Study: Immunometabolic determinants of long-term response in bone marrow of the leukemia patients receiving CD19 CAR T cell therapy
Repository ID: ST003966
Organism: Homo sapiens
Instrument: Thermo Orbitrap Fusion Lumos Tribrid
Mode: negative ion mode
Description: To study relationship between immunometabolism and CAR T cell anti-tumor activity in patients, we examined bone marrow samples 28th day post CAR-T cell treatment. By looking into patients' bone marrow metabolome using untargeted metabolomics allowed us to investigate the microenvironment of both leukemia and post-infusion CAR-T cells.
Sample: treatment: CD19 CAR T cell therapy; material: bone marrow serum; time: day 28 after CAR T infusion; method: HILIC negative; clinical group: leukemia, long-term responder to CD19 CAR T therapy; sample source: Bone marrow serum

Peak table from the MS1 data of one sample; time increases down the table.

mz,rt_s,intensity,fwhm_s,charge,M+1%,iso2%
471.2423,139,2.0e5,12,-,-,-
232.9790,139,1.9e5,8,-,-,-
171.0775,139,1.7e5,20,-,-,-
329.2335,139,1.6e5,13,-,-,-
145.0143,139,1.6e5,18,-,-,-
355.1584,139,1.6e5,6,-,-,-
112.9992,139,1.5e5,19,-,-,-
299.0751,139,1.0e5,14,-,-,-
94.9950,139,9.7e4,29,-,-,-
158.0904,139,9.7e4,12,-,-,-
257.2394,139,9.7e4,26,-,-,-
270.2157,139,9.2e4,6,-,-,-
500.2789,139,8.4e4,6,-,-,-
353.1987,139,8.2e4,22,-,-,-
351.1449,139,7.7e4,7,-,-,-
228.1605,139,3.2e5,20,-,-,-
201.1132,139,2.5e5,30,-,-,-
247.0728,139,2.0e5,10,-,-,-
214.9654,139,1.8e5,13,-,-,-
178.2975,139,1.5e5,14,-,-,-
299.1491,139,1.5e5,16,-,-,-
267.1601,139,1.2e5,32,-,-,-
179.0714,139,1.0e5,25,-,-,-
130.0873,139,8.0e4,11,-,-,-
313.2022,139,7.5e4,14,-,-,-
172.0880,140,1.4e6,22,-,-,-
119.0169,140,1.3e6,26,-,-,-
294.1793,140,1.2e6,19,-,-,-
163.0765,140,7.7e5,15,-,-,-
196.9943,140,7.6e5,11,-,-,-
179.0382,140,4.6e5,15,-,-,-
243.9921,140,4.1e5,15,-,-,-
256.9609,140,3.6e5,11,-,-,-
160.9374,140,3.5e5,52,-,-,-
143.0713,140,3.3e5,20,-,-,-
99.0088,140,2.9e5,25,-,-,-
127.9989,140,2.7e5,11,-,-,-
277.1829,140,2.7e5,22,-,-,-
291.1999,140,2.5e5,30,-,-,-
187.0976,140,2.4e5,19,-,-,-
190.0510,140,1.8e5,33,-,-,-
233.0303,140,1.5e5,22,-,-,-
221.0307,140,1.5e5,11,-,-,-
299.1864,140,1.5e5,25,-,-,-
310.2389,140,1.3e5,11,-,-,-
195.1390,140,1.1e5,38,-,-,-
291.1599,140,9.8e4,25,-,-,-
182.0319,140,9.5e4,29,-,-,-
189.0669,140,9.5e4,4,-,-,-
121.9917,140,8.9e4,15,-,-,-
284.9264,140,8.5e4,10,-,-,-
214.0580,140,8.2e4,9,-,-,-
341.2698,140,8.1e4,5,-,-,-
152.0435,140,7.9e4,11,-,-,-
351.2905,140,7.4e4,4,-,-,-
216.0778,140,1.3e6,22,1,12,-
232.9247,140,7.6e5,11,-,-,-
253.1445,140,4.2e5,14,-,-,-
263.9399,140,4.0e5,15,-,-,-
162.0197,140,3.6e5,16,-,-,-
265.1477,140,3.5e5,21,-,-,-
79.9573,140,2.5e5,22,-,-,-
315.1272,140,2.4e5,30,-,-,-
508.3412,140,2.0e5,36,-,-,-
285.2707,140,1.9e5,16,-,-,-
215.0020,140,1.7e5,21,-,-,-
186.0044,140,1.7e5,15,-,-,-
154.0371,140,1.3e5,20,-,-,-
337.2366,140,1.3e5,16,-,-,-
158.9467,140,1.2e5,68,-,-,-
200.1292,140,1.2e5,12,-,-,-
76.9700,140,1.2e5,24,-,-,-
174.9547,140,1.1e5,10,-,-,-
269.9441,140,1.1e5,14,-,-,-
209.1546,140,1.1e5,17,-,-,-
116.0353,140,1.1e5,15,-,-,-
335.2229,140,1.0e5,11,-,-,-
132.9234,140,1.0e5,52,-,-,-
478.2942,140,9.2e4,32,-,-,-
97.0659,140,9.1e4,28,-,-,-
126.9956,141,1.3e6,18,-,-,-
215.0117,141,7.4e5,14,-,-,-
480.3100,141,6.6e5,39,-,-,-
154.9476,141,6.5e5,14,-,-,-
140.9863,141,3.5e5,14,-,-,-
111.0087,141,1.8e5,23,-,-,-
121.0444,141,1.6e5,19,-,-,-
96.9600,141,1.5e5,22,-,-,-
214.1449,141,1.4e5,16,-,-,-
233.9243,141,1.4e5,10,-,-,-
146.0459,141,1.4e5,12,-,-,-
255.1966,141,1.3e5,21,-,-,-
267.9462,141,1.3e5,12,-,-,-
287.9755,141,1.1e5,6,-,-,-
290.1762,141,1.1e5,22,-,-,-
283.2725,141,1.1e5,16,-,-,-
100.9336,141,9.3e4,18,-,-,-
245.1031,141,8.8e4,15,-,-,-
265.5650,141,8.3e4,13,-,-,-
292.8916,141,7.8e4,8,-,-,-
327.1804,142,2.3e5,33,-,-,-
243.1795,142,1.9e5,17,-,-,-
178.0510,142,9.0e4,14,-,-,-
88.0040,142,7.3e4,13,-,-,-
117.0442,142,1.7e5,15,-,-,-
234.9216,142,9.6e4,8,-,-,-
315.6289,142,8.3e4,17,-,-,-
225.0697,143,9.3e5,29,2,26,-
279.6142,143,5.5e5,15,2,31,-
470.2303,143,3.2e5,10,-,-,-
158.9499,143,2.6e5,7,-,-,-
173.9575,143,1.6e5,11,-,-,-
471.7286,143,1.6e5,20,2,50,-
244.1377,143,1.5e5,9,-,-,-
341.1960,143,1.4e5,19,-,-,-
295.1550,143,1.2e5,18,-,-,-
476.2785,143,1.1e5,22,-,-,-
142.9986,143,1.1e5,24,-,-,-
207.0510,143,1.1e5,44,-,-,-
297.1699,143,1.1e5,20,-,-,-
280.6221,143,1.0e5,10,-,-,-
270.2076,143,8.1e4,4,-,-,-
186.9982,143,5.0e5,17,-,-,-
580.3625,143,3.5e5,26,1,34,-
217.0087,143,2.6e5,13,-,-,-
199.0071,143,1.5e5,27,-,-,-
504.3101,143,1.4e5,23,-,-,-
254.9610,143,1.1e5,10,-,-,-
153.0193,143,9.3e4,21,-,-,-
163.0612,143,8.9e4,9,-,-,-
173.9625,143,8.1e4,6,-,-,-
137.0244,144,3.6e5,13,-,-,-
265.0633,144,3.1e5,13,-,-,-
190.9653,144,3.1e5,10,-,-,-
397.1692,144,1.3e5,10,-,-,-
164.0798,144,1.1e5,14,-,-,-
327.1908,144,1.1e5,20,-,-,-
216.0150,144,1.0e5,11,-,-,-
389.2335,144,9.3e4,8,-,-,-
425.2912,144,9.1e4,5,-,-,-
271.1915,144,7.7e4,15,-,-,-
112.0153,145,4.4e5,10,-,-,-
225.1132,145,4.1e5,10,-,-,-
300.1354,145,3.2e5,15,1,28,-
86.0247,145,1.6e5,17,-,-,-
221.0668,145,1.3e5,12,-,-,-
164.0023,145,1.0e5,19,-,-,-
227.1653,145,1.0e5,24,-,-,-
227.1289,145,4.2e5,14,-,-,-
578.3473,145,4.2e5,25,1,32,-
205.0716,145,1.2e5,14,-,-,-
80.9234,145,9.3e4,17,-,-,-
115.9207,145,8.9e4,13,-,-,-
158.9350,145,8.8e4,25,-,-,-
184.0516,145,7.1e4,6,-,-,-
469.2270,146,1.0e6,10,-,-,-
232.0593,146,9.4e5,25,2,22,-
202.0510,146,9.3e5,29,1,8,-
80.9196,146,6.7e5,17,-,-,-
165.0193,146,4.0e5,14,-,-,-
80.9212,146,2.0e5,12,-,-,-
196.1060,146,1.4e5,13,-,-,-
260.0564,146,1.3e5,15,-,-,-
506.3253,146,1.2e5,27,-,-,-
256.1919,146,7.4e4,5,-,-,-
331.1302,146,7.9e4,20,-,-,-
447.1348,146,7.2e4,5,-,-,-
239.0992,147,1.3e5,11,-,-,-
151.1128,147,9.9e4,11,-,-,-
78.9174,147,8.1e5,19,-,-,-
227.0674,148,8.0e5,15,1,10,-
136.8917,148,4.8e5,13,-,-,-
133.9679,148,2.0e5,11,-,-,-
135.8947,148,1.8e5,12,-,-,-
132.9002,148,1.1e5,7,-,-,-
212.9109,148,1.1e5,15,-,-,-
244.9854,148,7.2e4,10,-,-,-
195.1027,149,1.1e6,13,-,-,-
261.0744,149,4.0e5,7,1,17,-
284.2231,149,3.9e5,17,1,18,-
287.0886,149,2.2e5,15,-,-,-
293.0879,149,1.5e5,23,-,-,-
252.9354,149,1.2e5,21,-,-,-
375.1002,149,3.2e5,18,-,-,-
610.3734,149,7.6e4,6,-,-,-
158.9501,150,5.6e5,7,1,15,-
115.9445,150,2.5e5,10,-,-,-
240.8745,150,1.3e5,6,-,-,-
238.8766,150,1.2e5,7,-,-,-
254.9333,150,1.1e5,19,-,-,-
241.9671,150,8.1e4,10,-,-,-
179.8443,151,8.1e5,11,1,17,105
307.8996,151,3.8e5,15,1,14,92
176.8497,151,3.6e5,11,-,-,-
167.8515,151,2.9e5,28,-,-,-
182.8404,151,2.0e5,12,-,-,-
220.7669,151,1.9e5,25,-,-,-
165.0481,151,1.7e5,13,-,-,-
442.0609,151,1.7e5,9,-,-,-
216.9482,151,1.1e5,5,-,-,-
